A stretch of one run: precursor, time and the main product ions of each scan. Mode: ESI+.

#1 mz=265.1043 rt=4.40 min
{"peaks": [[97.9918, 5], [115.1147, 7], [160.0133, 5], [165.0709, 5], [169.0846, 6], [171.0774, 6], [184.0109, 5], [190.0891, 8], [211.1163, 8], [224.1568, 4], [225.0019, 8], [228.1202, 5], [230.1054, 9], [237.0991, 6], [263.1203, 6], [263.2386, 16], [265.1024, 100]]}

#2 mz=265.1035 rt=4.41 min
{"peaks": [[88.0741, 6], [131.9708, 7], [133.0671, 10], [138.0368, 8], [140.0342, 12], [144.0887, 7], [144.9968, 8], [148.0606, 6], [158.0561, 8], [162.9862, 8], [169.0772, 5], [170.0670, 8], [176.0580, 10], [188.0538, 10], [215.9790, 6], [217.1181, 8], [219.1332, 7], [224.1720, 9], [224.8951, 5], [252.1801, 8], [262.1407, 10], [263.2360, 7], [265.1038, 100]]}

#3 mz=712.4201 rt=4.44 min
{"peaks": [[124.0814, 8], [143.1051, 10], [166.0338, 10], [225.1088, 7], [277.1385, 10], [301.1953, 9], [303.1611, 10], [313.1830, 11], [328.8069, 8], [349.1893, 12], [350.9571, 10], [351.2019, 16], [360.1383, 8], [367.2261, 7], [377.2109, 8], [381.1852, 9], [409.1965, 8], [410.0607, 7], [415.2057, 8], [446.2593, 7], [465.1097, 13], [482.6987, 8], [496.2818, 8], [534.2580, 14], [537.1903, 13], [564.8252, 8], [569.2369, 8], [595.3426, 12], [596.3182, 7], [672.4802, 11], [679.3516, 9], [689.2023, 8], [697.4070, 10], [704.3820, 9], [709.3804, 8], [712.4205, 100]]}

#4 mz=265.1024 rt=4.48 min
{"peaks": [[79.8937, 9], [100.0057, 8], [102.9730, 7], [129.0697, 11], [136.9299, 5], [138.0367, 5], [158.0351, 5], [163.1297, 7], [187.0974, 10], [192.0470, 6], [204.0908, 7], [205.0453, 5], [215.1062, 7], [237.0943, 8], [265.1057, 100]]}

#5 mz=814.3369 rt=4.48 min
{"peaks": [[89.0600, 7], [177.0527, 5], [219.0697, 5], [254.9711, 5], [266.9207, 5], [288.1728, 5], [307.0651, 5], [341.0642, 4], [367.2002, 5], [393.1441, 5], [393.9745, 4], [410.2522, 6], [429.1026, 7], [430.1330, 5], [442.1587, 7], [452.1201, 6], [454.1486, 4], [483.0202, 4], [523.2543, 5], [615.2999, 6], [628.2485, 7], [642.2939, 7], [660.3046, 5], [688.2415, 4], [691.2760, 5], [715.4761, 5], [728.8228, 4], [745.2613, 4], [756.3057, 30], [757.3007, 9], [784.3204, 8], [794.9270, 7], [809.9294, 5], [811.4565, 6], [812.4544, 6], [814.3435, 100]]}

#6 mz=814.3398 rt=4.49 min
{"peaks": [[95.0476, 3], [155.0715, 3], [173.1633, 3], [177.1265, 3], [264.1105, 3], [301.2043, 3], [339.1219, 3], [349.2128, 3], [385.0955, 7], [387.1677, 3], [391.1816, 3], [429.1301, 7], [432.1789, 3], [442.1510, 7], [470.1160, 3], [473.1906, 3], [512.9977, 3], [516.1603, 3], [517.1841, 2], [523.3000, 3], [584.2366, 3], [613.2926, 3], [613.8458, 3], [628.2598, 16], [635.7454, 3], [641.2905, 9], [712.2711, 2], [712.3466, 3], [725.7567, 3], [756.3035, 14], [757.3036, 9], [807.9067, 3], [810.4954, 5], [812.0098, 3], [812.5056, 3], [814.3406, 100]]}

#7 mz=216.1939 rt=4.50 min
{"peaks": [[156.1671, 10], [157.1794, 7], [158.0696, 6], [162.1302, 3], [174.1086, 5], [174.1850, 47], [176.0393, 3], [177.9156, 9], [180.0885, 5], [197.1490, 4], [198.1153, 7], [198.1793, 5], [216.1970, 100]]}

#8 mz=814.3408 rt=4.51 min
{"peaks": [[80.0540, 3], [97.0278, 3], [134.0881, 3], [169.0758, 3], [209.0751, 3], [305.1566, 3], [311.1433, 3], [323.2720, 3], [328.1459, 3], [347.1166, 3], [442.1622, 4], [472.5233, 3], [477.2641, 3], [489.0957, 3], [493.8727, 3], [557.1039, 3], [628.2636, 8], [641.3079, 9], [642.9293, 3], [645.0167, 3], [651.2829, 3], [669.2430, 3], [711.9229, 4], [712.0251, 3], [713.1865, 4], [741.0516, 3], [756.3039, 17], [757.2974, 12], [759.3210, 3], [772.0400, 3], [784.7872, 3], [797.4320, 3], [798.4445, 4], [809.4224, 3], [811.4333, 4], [814.3420, 100]]}

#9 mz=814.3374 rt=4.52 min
{"peaks": [[239.7558, 6], [254.1388, 6], [298.6738, 7], [330.0279, 12], [393.1583, 5], [398.1686, 6], [399.1769, 5], [411.2340, 5], [419.2159, 5], [459.2201, 5], [476.0974, 6], [487.2819, 5], [488.2183, 5], [505.0979, 6], [511.3117, 5], [518.1664, 6], [527.1926, 5], [529.0994, 5], [562.0067, 6], [566.9658, 6], [576.2192, 7], [628.2484, 16], [641.2891, 7], [642.2805, 7], [643.2778, 7], [645.0203, 5], [667.8713, 5], [670.2285, 5], [715.4615, 13], [755.3099, 7], [756.2916, 37], [757.2911, 9], [797.4387, 6], [798.2556, 6], [811.4379, 7], [814.3368, 100]]}

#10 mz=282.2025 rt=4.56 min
{"peaks": [[178.0744, 6], [192.0769, 10], [221.1605, 9], [223.0770, 9], [238.8811, 7], [247.1681, 5], [258.0758, 10], [280.2328, 8], [282.2025, 100]]}

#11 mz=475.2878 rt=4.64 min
{"peaks": [[105.0602, 7], [121.1011, 6], [131.0705, 5], [133.0842, 9], [135.0630, 7], [152.0552, 7], [183.1222, 8], [200.1436, 7], [203.1337, 5], [219.1350, 6], [225.1547, 5], [227.1486, 4], [237.1823, 6], [239.1757, 6], [264.0447, 8], [271.0234, 5], [281.1539, 7], [295.2215, 5], [297.1779, 6], [350.1539, 4], [351.9600, 8], [405.1048, 5], [406.0872, 5], [408.6664, 5], [413.1180, 5], [417.1091, 6], [417.1920, 6], [418.2987, 8], [431.0177, 5], [439.8347, 5], [441.3199, 9], [453.2505, 6], [461.2375, 5], [473.0255, 5], [473.1074, 7], [475.2895, 100]]}

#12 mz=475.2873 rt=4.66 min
{"peaks": [[99.9790, 6], [101.0681, 6], [157.0731, 7], [163.0415, 8], [168.0568, 10], [177.0756, 5], [193.0562, 7], [196.9812, 5], [207.0594, 14], [221.1518, 8], [227.1064, 7], [236.2334, 8], [237.0755, 6], [251.1645, 6], [253.1567, 6], [272.1716, 7], [297.0402, 6], [309.9969, 6], [312.8317, 5], [322.2016, 7], [345.2087, 6], [354.1851, 6], [375.2537, 5], [410.2721, 5], [431.2805, 6], [432.1041, 5], [433.9800, 6], [454.3081, 5], [455.2868, 5], [455.3182, 6], [469.0423, 8], [472.2828, 6], [473.2264, 6], [473.2762, 12], [473.7594, 8], [475.2899, 100]]}

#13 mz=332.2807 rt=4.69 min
{"peaks": [[81.0680, 5], [94.0725, 7], [99.1246, 4], [105.0311, 4], [118.0866, 12], [123.1151, 5], [144.0636, 12], [162.0791, 6], [164.0896, 26], [169.0826, 5], [213.1113, 6], [222.1103, 9], [225.0228, 3], [231.1727, 6], [243.2568, 9], [269.0928, 6], [271.1444, 4], [288.2557, 7], [291.1526, 7], [317.1620, 6], [330.1946, 5], [330.2657, 14], [332.2815, 100]]}

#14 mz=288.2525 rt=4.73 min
{"peaks": [[93.0683, 11], [110.9767, 6], [117.0668, 6], [120.0658, 5], [148.0741, 8], [153.0066, 9], [207.9438, 7], [242.2497, 20], [259.1169, 7], [265.7116, 14], [269.1801, 7], [283.8645, 5], [286.2274, 7], [288.2487, 100]]}

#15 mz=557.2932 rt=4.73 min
{"peaks": [[99.0792, 6], [101.0604, 7], [101.0938, 7], [103.0500, 7], [117.0879, 12], [128.0229, 7], [171.0848, 9], [173.1311, 6], [175.1349, 10], [176.1297, 6], [179.9993, 6], [180.0951, 6], [188.1013, 9], [189.1187, 10], [199.1424, 5], [210.1403, 7], [233.1782, 10], [263.1593, 7], [265.1660, 12], [293.2105, 5], [347.2270, 5], [362.1904, 7], [434.9716, 5], [471.2733, 8], [482.2478, 6], [484.7522, 6], [487.6778, 7], [489.0991, 5], [495.1017, 6], [496.9218, 5], [525.0247, 5], [536.3344, 6], [538.2971, 5], [541.3914, 9], [555.2339, 9], [557.3015, 100]]}

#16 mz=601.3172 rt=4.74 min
{"peaks": [[90.9815, 6], [92.0682, 6], [95.0832, 7], [126.0878, 6], [131.0563, 7], [131.0845, 7], [134.0863, 7], [141.0742, 6], [142.0280, 9], [171.1273, 8], [199.1642, 9], [224.1370, 10], [243.1895, 6], [262.1582, 6], [272.1092, 6], [301.1596, 7], [303.1601, 8], [307.0573, 6], [317.2247, 6], [320.2024, 10], [325.7035, 6], [387.9205, 6], [389.2234, 10], [395.2223, 6], [407.2328, 6], [419.2498, 10], [431.2441, 10], [443.0229, 6], [458.7811, 6], [479.1654, 6], [494.9939, 7], [528.2507, 6], [540.2554, 6], [599.2929, 15], [599.3452, 10], [601.3243, 100]]}

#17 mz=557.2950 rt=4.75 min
{"peaks": [[89.0649, 8], [117.0922, 15], [133.0815, 4], [144.0745, 7], [155.0819, 8], [169.0415, 5], [170.0347, 5], [175.1478, 6], [183.1224, 5], [190.1129, 6], [211.9422, 6], [214.1158, 5], [232.1282, 5], [265.0667, 7], [276.1443, 8], [284.2467, 5], [299.1190, 6], [307.1591, 8], [315.1579, 5], [316.1600, 5], [325.1605, 7], [373.0766, 6], [376.8738, 8], [404.0599, 6], [424.8778, 6], [428.7317, 5], [450.9164, 8], [515.1383, 5], [515.3124, 6], [520.3237, 7], [527.0368, 7], [539.2618, 5], [554.3492, 5], [555.2394, 9], [555.3188, 5], [557.2915, 100]]}

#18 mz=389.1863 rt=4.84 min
{"peaks": [[84.0441, 2], [98.0055, 82], [99.0068, 4], [100.0015, 4], [115.0518, 2], [116.0149, 13], [117.0709, 4], [119.0848, 2], [127.0495, 15], [131.0857, 3], [140.0518, 23], [141.0567, 4], [147.1157, 2], [157.1028, 3], [159.0236, 4], [171.0947, 41], [197.0917, 9], [214.1169, 10], [252.1735, 2], [260.1064, 8], [278.1499, 2], [303.1124, 3], [304.1421, 37], [332.1508, 3], [361.1940, 9], [387.2347, 100]]}

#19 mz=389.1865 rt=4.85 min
{"peaks": [[98.0054, 23], [116.0161, 6], [127.0501, 8], [140.0518, 5], [147.1165, 2], [171.0941, 7], [214.1165, 4], [260.1057, 2], [304.1416, 5], [387.2347, 100]]}

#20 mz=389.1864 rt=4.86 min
{"peaks": [[98.0053, 21], [116.0157, 5], [127.0490, 6], [140.0515, 4], [171.0943, 7], [197.0892, 2], [214.1170, 3], [304.1420, 7], [387.2346, 100]]}

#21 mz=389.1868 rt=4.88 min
{"peaks": [[98.0053, 43], [116.0156, 7], [127.0491, 8], [131.0846, 2], [140.0526, 7], [147.1165, 4], [171.0944, 15], [172.0977, 2], [197.0931, 2], [214.1180, 4], [215.1786, 2], [260.1078, 4], [304.1422, 14], [309.2525, 2], [327.2681, 5], [337.2536, 3], [355.2621, 7], [361.1926, 4], [373.2740, 8], [387.2348, 100]]}

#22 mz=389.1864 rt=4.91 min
{"peaks": [[88.0752, 3], [91.0535, 7], [98.0050, 100], [99.0117, 6], [99.9996, 9], [100.0756, 5], [115.0543, 3], [116.0166, 23], [117.0683, 6], [127.0491, 27], [128.0514, 3], [129.0668, 4], [131.0856, 3], [133.1021, 3], [140.0523, 21], [143.0844, 4], [157.0972, 4], [159.0235, 5], [171.0936, 54], [172.0975, 5], [173.0867, 3], [197.0918, 6], [214.1167, 19], [215.1778, 4], [252.1741, 3], [260.1063, 10], [303.1181, 3], [304.1421, 48], [305.1234, 3], [327.2698, 5], [332.1474, 4], [337.2448, 4], [355.2625, 10], [361.1891, 11], [373.2755, 13], [387.2338, 23]]}

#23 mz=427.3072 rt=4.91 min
{"peaks": [[127.1114, 2], [133.0835, 2], [171.1371, 100], [172.1403, 13], [173.1438, 3], [409.2769, 13], [410.2796, 2], [425.2084, 2]]}

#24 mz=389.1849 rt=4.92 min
{"peaks": [[91.0557, 5], [98.0050, 100], [99.0097, 5], [100.0011, 6], [100.0740, 5], [116.0160, 20], [117.0689, 4], [118.0106, 2], [127.0489, 25], [129.0661, 3], [131.0843, 6], [140.0526, 20], [143.0837, 2], [147.1136, 2], [159.0193, 6], [171.0941, 40], [172.0982, 9], [197.0919, 5], [214.1179, 13], [252.1768, 4], [260.1061, 5], [278.1495, 5], [303.1169, 7], [304.1427, 44], [305.1413, 2], [332.1491, 3], [349.1687, 2], [361.1898, 10], [387.2349, 3]]}

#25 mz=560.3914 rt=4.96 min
{"peaks": [[89.0594, 6], [133.0855, 6], [171.1370, 100], [172.1402, 12], [177.1118, 3], [303.2153, 2], [541.3583, 22], [542.3620, 7], [558.3846, 46], [560.3900, 3]]}

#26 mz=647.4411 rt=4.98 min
{"peaks": [[89.0588, 6], [133.0844, 6], [171.1373, 100], [172.1402, 9], [177.1100, 2], [629.4112, 12], [630.4114, 5], [647.4402, 20]]}

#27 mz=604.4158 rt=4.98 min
{"peaks": [[89.0594, 7], [133.0854, 7], [171.1371, 100], [172.1410, 11], [177.1111, 2], [463.2504, 2], [585.3845, 19], [586.3842, 5], [602.4111, 53], [604.4178, 4]]}

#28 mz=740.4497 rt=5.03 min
{"peaks": [[133.0859, 2], [171.1349, 3], [172.1410, 3], [595.3358, 4], [596.3325, 2], [740.4495, 100]]}

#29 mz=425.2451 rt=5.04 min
{"peaks": [[87.0417, 2], [89.0603, 9], [90.0627, 2], [115.0815, 3], [127.1094, 13], [131.0643, 3], [133.0845, 9], [166.0964, 3], [170.9384, 3], [171.1369, 100], [172.1409, 8], [173.0667, 2], [177.1138, 6], [188.1107, 2], [189.0907, 3], [199.1255, 2], [207.1305, 2], [217.1532, 2], [221.1578, 2], [235.1618, 2], [243.2039, 3], [251.0744, 2], [268.1631, 2], [351.2034, 4], [398.2227, 2], [410.1663, 5], [414.7459, 2], [420.7650, 2], [422.7356, 7], [423.1992, 5], [423.2461, 4], [425.2433, 85]]}

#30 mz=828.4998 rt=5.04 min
{"peaks": [[99.9946, 2], [171.1372, 5], [172.1409, 2], [173.1415, 2], [405.2434, 2], [435.2502, 2], [448.2487, 2], [683.3746, 3], [773.0562, 2], [807.5193, 1], [824.5511, 7], [825.4872, 2], [825.5529, 2], [828.5005, 100]]}

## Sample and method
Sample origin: Homo sapiens
MS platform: maXis impact HD
Preparation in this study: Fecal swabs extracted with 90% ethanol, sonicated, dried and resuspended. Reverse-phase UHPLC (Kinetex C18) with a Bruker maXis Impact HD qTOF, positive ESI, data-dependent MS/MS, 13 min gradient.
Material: stool (fecal swab)
Extract: 90% ethanol-water
Method: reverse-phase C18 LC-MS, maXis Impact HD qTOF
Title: American Gut Phase 1 - Metabolomics
Repository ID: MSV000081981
